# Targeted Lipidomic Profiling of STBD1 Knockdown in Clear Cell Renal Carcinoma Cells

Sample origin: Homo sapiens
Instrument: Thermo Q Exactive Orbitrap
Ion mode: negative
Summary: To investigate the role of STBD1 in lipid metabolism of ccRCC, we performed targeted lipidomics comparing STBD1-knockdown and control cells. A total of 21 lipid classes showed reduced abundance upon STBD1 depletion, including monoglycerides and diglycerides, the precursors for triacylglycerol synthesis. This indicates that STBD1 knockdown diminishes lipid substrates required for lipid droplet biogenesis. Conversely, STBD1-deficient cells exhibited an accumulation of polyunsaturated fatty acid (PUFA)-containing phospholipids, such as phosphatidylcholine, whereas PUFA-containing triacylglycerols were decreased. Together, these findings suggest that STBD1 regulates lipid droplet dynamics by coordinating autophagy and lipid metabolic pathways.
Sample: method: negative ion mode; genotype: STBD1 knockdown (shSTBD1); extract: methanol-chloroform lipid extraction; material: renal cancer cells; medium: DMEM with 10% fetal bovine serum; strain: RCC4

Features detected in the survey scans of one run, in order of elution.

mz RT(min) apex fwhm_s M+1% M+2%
207.9308 1.08 1.9e4 19 - -
259.9008 1.10 1.4e5 30 - -
326.8885 1.10 1.2e5 25 26 -
216.8535 1.10 8.7e4 25 - -
311.1690 1.10 8.0e4 13 19 -
301.9558 1.10 5.9e4 10 27 -
274.8959 1.10 4.3e4 14 - -
260.8991 1.10 3.9e4 21 - -
243.9060 1.10 3.4e4 17 - -
243.9135 1.10 3.1e4 25 - -
213.8189 1.10 2.6e4 21 - -
217.8537 1.10 1.9e4 19 - -
202.8570 1.13 1.1e5 30 7 -
256.9064 1.13 6.6e4 25 - -
458.0014 1.13 4.0e4 8 - -
447.9726 1.16 5.8e4 10 32 -
328.8106 1.16 3.1e4 19 - -
437.9437 1.16 2.8e4 6 - -
394.2968 1.16 2.1e4 8 - -
664.0660 1.16 1.7e4 10 - -
358.8263 1.16 1.2e4 16 - -
318.8024 1.16 1.2e4 24 - -
555.2735 1.18 5.1e4 11 - -
300.7845 1.18 3.8e4 21 - -
228.8536 1.18 3.8e4 29 - -
439.9409 1.18 2.5e4 6 - -
206.9500 1.18 2.2e4 30 - -
353.2006 1.18 2.0e4 11 - -
208.0976 1.18 1.7e4 10 - -
202.9821 1.18 1.7e4 65 - -
388.1559 1.18 1.5e4 8 - -
229.8614 1.18 1.4e4 11 - -
297.7821 1.18 1.4e4 17 - -
271.9089 1.18 1.4e4 24 - -
299.7766 1.21 9.9e4 18 27 14
215.8457 1.21 7.8e4 29 - -
312.8366 1.21 7.7e4 19 27 -
303.8987 1.21 3.5e4 27 - -
234.8198 1.21 2.7e4 27 - -
443.8235 1.21 2.2e4 21 - -
